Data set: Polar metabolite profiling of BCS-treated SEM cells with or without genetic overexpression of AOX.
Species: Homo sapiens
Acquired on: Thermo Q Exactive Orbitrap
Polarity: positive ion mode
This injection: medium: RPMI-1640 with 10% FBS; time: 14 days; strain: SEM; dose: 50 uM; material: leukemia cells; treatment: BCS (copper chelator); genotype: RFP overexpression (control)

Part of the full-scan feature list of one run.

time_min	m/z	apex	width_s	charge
8.94	277.102	2.2e5	10	-
8.94	155.045	2.1e5	13	-
8.94	263.075	2.1e5	12	-
8.94	297.056	2.1e5	10	-
8.94	633.063	1.8e5	10	-
8.94	266.086	1.8e5	19	-
8.94	84.042	1.6e5	13	-
8.94	217.081	1.1e5	32	-
8.94	488.233	8.9e4	12	-
8.94	377.986	8.0e4	7	-
8.94	397.037	7.9e4	18	-
8.94	207.060	7.6e4	15	-
8.94	252.997	6.8e4	41	-
8.96	144.982	4.7e5	83	-
8.96	275.087	4.4e5	21	-
8.96	773.068	4.4e5	9	-
8.96	398.030	3.8e5	12	-
8.96	611.080	2.9e5	13	1
8.96	176.055	2.7e5	22	-
8.96	322.075	2.5e5	15	-
8.96	177.029	2.2e5	7	-
8.96	273.018	2.1e5	13	-
8.96	449.035	1.7e5	10	-
8.96	568.054	1.4e5	16	-
8.96	127.020	1.4e5	10	-
8.96	293.040	1.4e5	19	-
8.96	284.096	1.4e5	15	-
8.96	307.064	1.2e5	12	-
8.96	516.031	1.2e5	10	-
8.96	171.040	1.2e5	6	-
8.96	245.065	1.1e5	7	-
8.96	182.027	1.1e5	18	-
8.96	111.055	9.5e4	204	-
8.96	189.050	9.4e4	12	-
8.96	219.174	5.4e4	36	-
8.99	156.029	4.7e5	16	-
8.99	278.086	4.5e5	18	-
8.99	501.065	4.5e5	9	1
8.99	206.065	4.4e5	18	-
8.99	200.024	4.3e5	32	-
8.99	523.046	3.8e5	9	-
8.99	208.045	3.4e5	19	-
8.99	167.048	3.4e5	12	-
8.99	146.044	3.3e5	16	-
8.99	128.034	2.8e5	13	-
8.99	387.034	2.6e5	9	-
8.99	376.049	2.5e5	9	-
8.99	108.011	2.4e5	9	-
8.99	626.074	2.3e5	7	-
8.99	405.207	1.5e5	12	-
8.99	861.105	1.4e5	9	-
8.99	222.097	1.3e5	13	-
8.99	143.048	1.3e5	15	-
8.99	140.034	1.2e5	15	-
8.99	115.050	8.5e4	24	-
9.01	195.069	3.4e5	13	-
9.01	389.010	2.8e5	19	-
9.01	97.028	2.8e5	7	-
9.01	177.045	2.4e5	10	-
9.01	240.047	2.1e5	16	-
9.01	310.039	2.1e5	16	-
9.01	146.980	2.1e5	62	-
9.01	305.057	2.0e5	28	-
9.01	476.068	1.7e5	12	-
9.01	362.019	1.7e5	12	-
9.01	215.066	1.5e5	18	-
9.01	324.021	1.1e5	13	-
9.01	520.040	1.1e5	9	-
9.01	177.101	8.3e4	9	-
9.04	414.058	2.9e5	16	-
9.04	736.095	2.0e5	10	-
9.04	195.052	1.4e5	9	-
9.04	504.551	1.2e5	6	-
9.04	131.034	1.0e5	13	-
9.04	207.159	5.5e4	46	-
9.06	115.039	2.7e5	16	-
9.06	92.016	2.3e5	12	-
9.06	83.060	2.0e5	200	-
9.06	500.054	1.9e5	12	-
9.06	367.147	1.7e5	12	-
9.06	258.519	1.6e5	10	-
9.06	561.091	1.3e5	9	-
9.06	211.064	1.1e5	15	-
9.06	502.030	1.0e5	12	-
9.06	562.097	9.9e4	15	-
9.06	79.021	7.0e4	57	-
9.09	395.024	3.4e5	25	-
9.09	369.083	3.4e5	19	-
9.09	485.073	2.9e5	16	-
9.09	374.128	2.8e5	10	-
9.09	218.065	2.7e5	13	-
9.09	112.022	1.4e5	13	-
9.09	158.044	1.4e5	21	-
9.09	376.066	1.3e5	18	-
9.09	178.071	1.2e5	16	-
9.09	227.102	1.1e5	13	-
9.09	175.005	1.1e5	12	-
9.09	207.047	1.1e5	15	-
9.09	233.112	9.9e4	9	-
9.09	155.014	6.7e4	13	-
9.11	146.092	4.9e5	12	-
9.11	430.062	4.3e5	25	-
9.11	97.028	3.9e5	12	-
9.11	413.036	3.4e5	22	-
9.11	272.042	2.8e5	28	-
9.11	182.057	2.4e5	9	-
9.11	291.081	2.3e5	9	-
9.11	248.034	2.1e5	9	-
9.11	374.039	1.9e5	15	-
9.11	171.054	1.9e5	7	-
9.11	588.083	1.6e5	28	-
9.11	218.995	1.4e5	27	-
9.11	200.037	1.3e5	24	-
9.11	168.011	1.3e5	21	-
9.11	329.143	1.0e5	7	-
9.11	154.049	1.0e5	34	-
9.14	130.042	3.7e5	13	-
9.14	351.054	2.9e5	21	-
9.14	393.080	2.0e5	21	-
9.14	391.045	1.9e5	18	-
9.14	172.152	1.4e5	732	-
9.14	552.099	1.2e5	9	-
9.16	130.089	3.7e5	13	-
9.16	147.084	3.7e5	15	-
9.16	324.090	3.3e5	32	-
9.16	147.068	3.1e5	9	-
9.16	203.066	2.9e5	4	-
9.16	386.090	2.4e5	21	-
9.16	348.993	2.1e5	12	-
9.16	130.038	1.7e5	13	-
9.16	319.075	1.7e5	19	-
9.16	292.113	1.7e5	32	-
9.16	570.072	1.5e5	13	-
9.16	566.057	1.5e5	22	-
9.16	377.026	1.4e5	27	-
9.16	306.080	1.3e5	34	-
9.16	364.097	1.2e5	16	-
9.16	304.065	1.1e5	18	-
9.16	75.031	1.1e5	7	-
9.16	268.102	1.0e5	18	-
9.16	370.095	9.9e4	21	-
9.16	139.019	8.8e4	16	-
9.16	260.075	8.5e4	21	-
9.18	593.039	1.6e5	28	-
9.18	161.164	1.6e5	19	-
9.18	159.040	1.5e5	13	-
9.18	73.789	1.4e5	9	-
9.18	368.548	1.2e5	13	-
9.18	201.025	1.1e5	28	-
9.18	118.122	9.2e4	6	-
9.21	375.051	3.3e5	32	-
9.21	85.052	3.2e5	13	-
9.21	176.066	2.7e5	12	-
9.21	220.081	2.5e5	9	-
9.21	276.039	1.9e5	18	-
9.21	554.111	1.9e5	16	-
9.21	80.049	1.9e5	31	-
9.21	447.344	1.9e5	30	-
9.21	200.068	1.5e5	13	-
9.21	436.019	1.4e5	24	-
9.23	284.529	1.9e5	18	-
9.23	542.068	1.7e5	9	-
9.23	507.125	1.5e5	9	-
9.23	173.091	1.2e5	31	-
9.23	338.093	1.2e5	34	-
9.23	155.070	9.5e4	66	-
9.23	73.901	7.3e4	6	-
9.23	365.080	7.1e4	22	-
9.26	158.153	4.0e5	19	-
9.26	73.789	3.0e5	7	-
9.26	178.122	2.0e5	12	-
9.26	112.039	2.0e5	25	-
9.26	190.118	1.9e5	9	-
9.26	410.071	1.8e5	21	-
9.26	847.125	1.6e5	10	-
9.26	738.128	1.5e5	22	-
9.26	207.047	1.5e5	12	-
9.26	259.092	1.3e5	38	-
9.26	456.059	1.1e5	29	-
9.26	419.108	9.0e4	29	-
9.26	663.449	7.4e4	27	-
9.28	435.017	5.7e5	29	-
9.28	321.091	3.8e5	21	-
9.28	364.054	3.4e5	18	2
9.28	90.091	3.0e5	27	-
9.28	198.052	2.4e5	9	-
9.28	258.053	1.7e5	32	-
9.28	431.560	1.6e5	7	-
9.28	323.015	1.4e5	9	-
9.28	458.084	1.2e5	28	-
9.28	483.107	1.1e5	9	-
9.28	73.064	1.0e5	13	-
9.31	372.042	5.2e5	13	2
9.31	567.049	5.0e5	34	-
9.31	301.113	3.2e5	9	-
9.31	368.047	2.6e5	10	-
9.31	560.055	1.1e5	18	-
9.31	98.023	1.1e5	6	-
9.31	317.077	1.1e5	12	-
9.31	468.045	1.1e5	9	-
